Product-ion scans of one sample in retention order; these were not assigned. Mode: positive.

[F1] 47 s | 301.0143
strong (>30%): 185.081 186.088 221.057
medium (5-30%): 107.059 108.068 148.038 154.045 169.062 170.069 187.092 190.050 204.030 206.027 208.055 219.040 222.059 223.055 284.088

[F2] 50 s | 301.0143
strong (>30%): 185.081 186.089 221.059
medium (5-30%): 107.059 108.067 109.071 136.040 148.038 166.049 169.060 187.091 190.048 204.031 205.030 219.042 222.061 223.056 284.091

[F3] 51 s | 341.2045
strong (>30%): 105.071 110.074 130.049 134.097 136.040 136.075 148.111 154.049 170.040 178.121 182.122 216.120 238.143 248.056 258.131 272.150 305.055 323.193

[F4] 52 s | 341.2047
strong (>30%): 110.072 129.101 136.038 154.050 178.122 216.121 238.146 305.055 323.063
medium (5-30%): 160.038 162.050 179.129 214.053 254.139 258.130 268.155 323.194 341.206

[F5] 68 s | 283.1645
strong (>30%): 136.041 183.111 202.051 248.054 268.098 283.166
medium (5-30%): 91.052 110.073 135.027 160.076 161.009 165.054 193.084 197.112 206.096 207.102 219.075 250.089

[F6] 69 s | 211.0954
strong (>30%): 107.037 118.065 135.030 146.058 174.054 175.062 192.065
medium (5-30%): 103.056 117.059 119.064 127.009 128.053 130.063 136.035 147.057 151.083 152.029 153.041

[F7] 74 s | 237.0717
strong (>30%): 120.079 136.040 137.106 138.090 150.064 190.092 200.080 218.088
medium (5-30%): 108.042 118.064 134.052 135.033 149.053 153.031 172.071 176.066 202.044 202.084

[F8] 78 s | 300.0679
strong (>30%): 148.039 166.048
medium (5-30%): 120.045 122.061 126.088 129.102 135.031 136.037 144.082 146.024 149.045 154.047 178.049 208.027 240.037 282.101 285.087 298.125

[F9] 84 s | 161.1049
strong (>30%): 117.068 143.071 144.079
medium (5-30%): 91.053 115.053 116.056 127.053 142.061 144.044 145.084 146.061 155.058
weak (<5%): 118.057 128.049 129.061 132.082 147.063

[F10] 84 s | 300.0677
strong (>30%): 148.038 166.047
medium (5-30%): 120.044 120.083 126.092 134.057 135.027 136.035 149.039 150.053 153.040 154.124 167.052 178.048 196.033 226.033 270.105 285.078

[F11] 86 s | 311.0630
strong (>30%): 136.037 178.048 190.015 196.058 208.027 226.037
medium (5-30%): 130.085 130.981 152.070 166.015 171.070 178.091 180.026 181.100 181.989 209.029 209.088 223.999

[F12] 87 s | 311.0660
strong (>30%): 136.038 178.048 190.015 205.987 208.025
medium (5-30%): 108.078 132.048 148.991 164.032 167.004 180.029 196.058 224.000 224.999 226.036 252.014 270.019 294.125

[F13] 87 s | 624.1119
strong (>30%): 622.027
medium (5-30%): 178.052 190.017 196.059 252.019 270.025 383.032 385.068 398.100 403.080 415.973 429.062 475.989 477.992 540.004 558.010
weak (<5%): 373.968 622.147

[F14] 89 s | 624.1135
strong (>30%): 622.029
medium (5-30%): 125.989 196.057 208.028 270.023 288.042 351.966 383.024 385.070 393.967 395.975 413.975 447.069 455.987 475.995 477.986 540.006 558.024

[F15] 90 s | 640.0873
strong (>30%): 383.032 427.020 445.033
medium (5-30%): 134.056 196.061 197.068 224.004 267.991 269.980 381.035 382.029 384.029 385.068 401.045 428.025 443.028 444.025 446.036

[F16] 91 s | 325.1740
strong (>30%): 207.112 225.120 249.065 293.056 325.173
medium (5-30%): 98.092 110.069 120.079 123.044 136.078 144.101 178.051 189.097 190.051 196.059 238.083 265.055 311.069

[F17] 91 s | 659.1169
strong (>30%): 196.064 267.993 416.045 428.038 434.049 435.055 445.033 446.053 447.048 464.061
medium (5-30%): 178.050 249.980 285.995 372.056 383.027 392.042 410.034 415.058

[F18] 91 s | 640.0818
strong (>30%): 383.032 427.020 444.023 445.032
medium (5-30%): 178.050 196.058 223.996 267.990 384.034 385.025 400.041 401.046 428.028 443.014 446.031 447.069 448.089 463.040

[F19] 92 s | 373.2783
strong (>30%): 144.080 196.061
medium (5-30%): 120.080 129.101 136.038 138.052 152.141 161.104 178.048 178.094 180.102 185.130 187.107 197.162 236.118 291.111 356.126 371.192

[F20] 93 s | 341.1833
strong (>30%): 341.183
medium (5-30%): 128.074 172.082 178.050 185.083 187.095 189.080 197.079 201.119 208.023 211.084 213.082 226.122 254.111 323.182 324.178 339.151 339.185

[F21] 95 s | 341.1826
strong (>30%): 341.182
medium (5-30%): 110.092 111.039 124.072 150.054 152.066 160.072 172.075 178.047 183.118 184.073 196.056 198.088 224.100 226.122 253.130 295.144 323.164

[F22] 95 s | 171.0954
strong (>30%): 117.057 146.057 158.059 160.074
medium (5-30%): 110.050 125.954 129.995 130.064 132.065 136.042 145.050 146.084 155.096 156.069 158.030 159.065 161.079 167.072

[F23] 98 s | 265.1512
strong (>30%): 103.055 120.079
medium (5-30%): 121.062 121.083 130.062 132.084 135.031 144.045 158.057 163.125 166.081 168.059 172.038 175.086 178.044 204.069 232.060 250.047

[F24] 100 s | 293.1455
strong (>30%): 119.048 147.041 205.985
medium (5-30%): 136.038 136.073 148.047 150.052 163.089 163.976 164.070 177.989 178.047 195.108 213.995 224.002 225.002 232.009 260.089

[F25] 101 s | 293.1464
strong (>30%): 147.042
medium (5-30%): 119.048 130.079 136.074 146.056 148.046 164.068 164.091 165.056 177.991 181.983 195.113 205.986 223.999 232.004 273.086
weak (<5%): 123.044 160.038

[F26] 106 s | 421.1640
strong (>30%): 120.080 178.051 196.057 421.166
medium (5-30%): 108.043 136.040 136.072 149.061 164.073 173.121 196.090 226.109 227.091 245.127 273.121 320.124 347.132 403.155

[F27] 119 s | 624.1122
strong (>30%): 622.031
medium (5-30%): 252.012 270.026 331.958 367.059 385.069 386.082 403.083 421.162 429.060 447.075 455.980 477.983 540.005 558.014
weak (<5%): 226.042 393.967 475.991

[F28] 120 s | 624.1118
strong (>30%): 622.027
medium (5-30%): 178.050 196.057 226.037 291.941 385.069 386.076 403.079 415.961 429.061 447.071 477.983 540.007 558.019
weak (<5%): 252.021 270.029 341.081 351.964

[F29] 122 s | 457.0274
strong (>30%): 188.068 223.067
medium (5-30%): 110.070 116.072 129.102 130.047 142.072 144.084 145.075 170.059 178.048 189.068 195.076 196.058 245.116 253.058 261.084 395.028

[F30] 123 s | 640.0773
strong (>30%): 383.026 384.028 427.014 444.020 445.026
medium (5-30%): 160.039 178.048 196.055 223.998 267.984 401.036 402.036 409.010 428.021 443.025 446.030 463.032 464.045

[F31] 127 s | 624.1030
strong (>30%): 622.019
medium (5-30%): 178.042 196.058 208.020 226.033 233.999 341.069 385.060 386.073 403.077 421.169 429.047 447.063 455.980 477.977 540.001 540.979 622.115

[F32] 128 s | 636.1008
strong (>30%): 383.025 427.012 444.018 445.024
medium (5-30%): 134.056 178.044 196.056 264.010 267.985 282.025 374.049 381.027 382.020 385.002 401.025 425.017 443.028 463.032

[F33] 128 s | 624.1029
strong (>30%): 622.017
medium (5-30%): 196.058 208.024 226.032 234.006 252.013 270.022 367.052 385.064 393.965 395.962 403.074 421.156 429.054 447.061 455.981 477.983 539.993

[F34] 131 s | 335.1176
strong (>30%): 136.036 164.069 205.985 223.996 267.983 299.100 300.083 317.108
medium (5-30%): 107.046 177.992 178.046 180.977 216.122 221.982 251.989 272.108 301.125 335.115

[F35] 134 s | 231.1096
strong (>30%): 143.071 158.094 168.079
medium (5-30%): 115.053 118.063 130.063 144.077 146.056 154.064 155.069 156.079 157.086 159.097 167.069 169.085 170.049 196.075 214.084

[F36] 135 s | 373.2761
strong (>30%): 129.101 197.163
medium (5-30%): 120.078 136.036 148.035 152.142 178.049 179.147 196.060 214.187 224.169 225.156 232.127 242.179 245.181 295.131 329.130 373.279

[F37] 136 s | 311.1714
strong (>30%): 136.038 148.039 162.091 178.047 180.100 190.013 190.088 192.102 196.061 208.026 208.095 226.039 236.092 260.086 311.173
medium (5-30%): 146.055 170.060 218.077

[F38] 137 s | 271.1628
strong (>30%): 154.085 178.048 271.161
medium (5-30%): 108.076 136.042 136.074 137.079 144.102 152.078 155.086 161.058 169.072 171.112 194.035 208.020 226.041 253.141 256.083

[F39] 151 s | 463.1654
strong (>30%): 122.071 123.078 463.163
medium (5-30%): 110.069 116.069 120.079 139.096 155.083 191.124 219.121 233.096 261.063 266.053 266.108 279.067 445.164 446.092 446.156

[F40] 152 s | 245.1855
strong (>30%): 170.057 197.071 198.075 215.079
medium (5-30%): 122.095 143.080 156.069 169.079 171.058 171.090 179.054 180.107 181.052 186.093 199.094 216.083 227.082 230.087

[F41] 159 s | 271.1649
strong (>30%): 255.110 271.161
medium (5-30%): 110.071 119.048 120.081 124.073 136.072 153.080 154.084 159.087 164.068 171.113 191.058 197.077 199.107 206.085 211.126 228.044

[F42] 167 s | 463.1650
strong (>30%): 122.071 123.078 463.165
medium (5-30%): 110.069 115.021 120.084 124.085 136.076 137.084 139.097 167.090 191.129 195.014 201.118 219.123 221.136 297.078 314.104

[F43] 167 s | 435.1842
strong (>30%): 120.078 136.076 195.075 435.181
medium (5-30%): 110.072 121.082 129.105 140.064 148.111 174.091 178.087 187.096 199.064 201.123 204.067 212.103 229.118 361.153

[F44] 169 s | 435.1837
strong (>30%): 110.069 120.078 136.076 138.061 195.078 418.162 435.184
medium (5-30%): 103.058 130.068 157.103 158.096 162.085 179.093 207.112 231.118 251.093 281.144 361.143

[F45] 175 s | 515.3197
strong (>30%): 169.134 171.148 197.127 217.119 228.134 299.207 327.204
medium (5-30%): 120.080 129.099 171.114 189.121 199.144 200.141 201.124 218.121 229.136 240.130 336.128

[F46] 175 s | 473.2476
strong (>30%): 102.055 129.068 129.103 136.039 147.110 155.083 156.077 157.135 166.051 168.064 173.092 183.076 201.123 211.109 215.130 229.120 245.113 260.201

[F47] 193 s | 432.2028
strong (>30%): 178.086 432.204
medium (5-30%): 136.038 179.092 183.113 215.100 300.120 314.138 332.152 333.151 430.146 430.200
weak (<5%): 116.068 120.081 138.096 187.144 201.125 258.106

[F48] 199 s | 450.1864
strong (>30%): 120.079 136.078 432.177 433.173 450.189
medium (5-30%): 110.074 133.068 158.069 180.064 196.063 207.109 210.072 215.131 241.155 326.145 342.146 405.140 448.172

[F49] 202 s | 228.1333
strong (>30%): 154.065 181.075 199.085
medium (5-30%): 127.055 128.053 129.057 155.065 157.061 167.051 168.077 172.084 179.060 180.064 182.078 200.089 210.074
weak (<5%): 118.066 181.108

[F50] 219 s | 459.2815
strong (>30%): 120.080 129.103 133.086 136.075 166.089 169.132 189.084 194.079 201.125 206.048 215.138 229.162 283.095 297.121 309.071 315.119 325.110 343.121

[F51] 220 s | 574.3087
strong (>30%): 156.011 285.021 287.017
medium (5-30%): 108.044 120.081 121.082 129.102 136.075 157.015 158.007 173.130 187.077 201.123 213.126 215.136 288.021 312.187 385.220

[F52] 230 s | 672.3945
strong (>30%): 197.127 214.154 215.138 224.136 225.125 242.151 243.136 355.233 431.256 538.291
medium (5-30%): 136.076 189.121 226.118 258.105 300.158 318.163 337.218 669.289

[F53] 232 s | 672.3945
strong (>30%): 187.071 199.180 227.175 242.151 243.135 260.160 284.199 428.213 672.396
medium (5-30%): 129.103 141.062 159.078 187.109 204.101 300.161 315.130 430.268 541.304

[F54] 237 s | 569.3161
strong (>30%): 569.317
medium (5-30%): 120.083 129.102 136.077 159.093 213.124 229.155 245.115 269.133
weak (<5%): 177.102 184.067 187.070 201.122 211.145 242.124 330.142 343.194 552.143

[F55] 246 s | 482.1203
strong (>30%): 148.039 166.050
medium (5-30%): 120.045 120.082 129.101 136.041 136.078 149.047 167.053 299.065 317.078 448.115 449.122 466.123 482.117
weak (<5%): 180.107 207.109 294.068

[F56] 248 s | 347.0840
strong (>30%): 148.039 166.050
medium (5-30%): 120.045 149.042 235.061
weak (<5%): 136.040 160.040 167.052 193.048 259.064 309.122 327.133 329.073

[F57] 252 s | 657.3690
strong (>30%): 657.370
weak (<5%): 120.082 126.090 136.072 155.082 169.100 180.103 180.108 181.091 213.122 215.140 226.119 377.079 379.150 400.196 639.234 654.316 655.260

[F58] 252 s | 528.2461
strong (>30%): 110.071 120.080 121.085 129.101 131.080 133.069 136.076 152.065 166.087 171.113 177.101 201.119 205.097 225.122 229.155 306.142 526.164 526.230

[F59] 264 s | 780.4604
strong (>30%): 129.105 133.086 137.060 155.073 173.081 177.108 180.098 203.070 221.135 245.140 246.127 261.128 287.148 317.118 330.168 397.175 763.438 780.472

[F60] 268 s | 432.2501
strong (>30%): 110.072 137.060 156.078 386.243 432.248
medium (5-30%): 129.102 138.059 146.022 148.110 157.133 177.104 180.104 227.111 273.123 288.128 387.245 415.182 416.078

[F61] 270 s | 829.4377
strong (>30%): 829.442
medium (5-30%): 130.064 133.090 173.084 180.105 182.080 200.138 230.129 233.155 286.132 313.101 323.091 331.086 342.240 412.087 458.176 628.286 804.940

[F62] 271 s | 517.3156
strong (>30%): 225.134
medium (5-30%): 110.071 116.072 120.081 126.093 136.075 162.100 180.103 207.125 208.110 213.133 226.139 279.135 373.147 517.314
weak (<5%): 181.106 383.126 386.182

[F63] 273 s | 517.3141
strong (>30%): 225.134
medium (5-30%): 110.072 116.069 162.102 173.125 180.103 208.109 213.134 226.139 501.098 517.313
weak (<5%): 120.080 166.082 207.120 303.145 336.168 373.142 459.218

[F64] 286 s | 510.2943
strong (>30%): 120.081 129.102 173.129 180.101 216.133 229.155 267.170
medium (5-30%): 154.088 166.091 201.122 207.110 215.136 217.099 229.118 235.108 316.151 471.094 491.132

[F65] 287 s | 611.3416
strong (>30%): 180.102 343.166 344.173 345.179 444.215 470.265 486.263 591.326 609.323 611.342
medium (5-30%): 346.182 426.201 446.228 466.234 468.254 469.254 471.263 487.260

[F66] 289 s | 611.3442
strong (>30%): 180.102 345.182 470.267 471.268 486.260 611.344
medium (5-30%): 133.087 166.087 209.133 305.190 306.116 343.163 344.171 346.186 444.213 472.281 487.264 609.324

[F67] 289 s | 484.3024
strong (>30%): 156.076 180.104 438.294 484.301
medium (5-30%): 110.071 120.082 137.058 151.113 161.064 168.098 178.044 180.070 181.105 185.135 420.288 439.302 466.290 482.220

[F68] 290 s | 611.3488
strong (>30%): 345.182 470.267 471.270 486.262 611.346
medium (5-30%): 124.074 133.086 166.086 180.103 306.108 344.174 346.185 367.217 472.272 487.266 593.344 609.331
weak (<5%): 347.178

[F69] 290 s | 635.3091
strong (>30%): 343.167 344.172 633.343 635.311
medium (5-30%): 129.100 166.083 180.101 194.081 301.153 311.104 329.113 330.116 341.141 345.177 466.246 467.246 468.251 510.228

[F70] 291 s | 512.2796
strong (>30%): 180.102 267.121
medium (5-30%): 119.051 120.079 126.091 137.060 151.074 162.064 165.052 168.104 181.107 208.101 268.126 284.189
weak (<5%): 110.069 161.098 179.069 205.089

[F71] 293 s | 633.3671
strong (>30%): 133.088 343.165
medium (5-30%): 111.044 130.048 134.092 155.069 159.095 177.112 180.101 238.123 239.152 287.148 326.086 329.112 339.097 344.167 467.236 511.219

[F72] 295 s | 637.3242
strong (>30%): 343.166 344.174 637.329
medium (5-30%): 345.176 469.258 470.264 512.240
weak (<5%): 180.103 468.252 513.241

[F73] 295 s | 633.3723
strong (>30%): 343.166 344.174
medium (5-30%): 469.258 512.241
weak (<5%): 468.252

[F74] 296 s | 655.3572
strong (>30%): 133.085 155.073 177.109 180.104 305.188 456.214 653.256
medium (5-30%): 120.079 152.081 159.092 199.097 243.133 331.171 349.112 437.235 482.227 652.341 653.221

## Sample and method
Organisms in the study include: Homo sapiens, Rattus norvegicus
Mass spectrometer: maXis
Preparation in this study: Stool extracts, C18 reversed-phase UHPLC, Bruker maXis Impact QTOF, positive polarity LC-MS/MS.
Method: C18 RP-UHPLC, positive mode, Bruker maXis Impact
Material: stool
Dataset: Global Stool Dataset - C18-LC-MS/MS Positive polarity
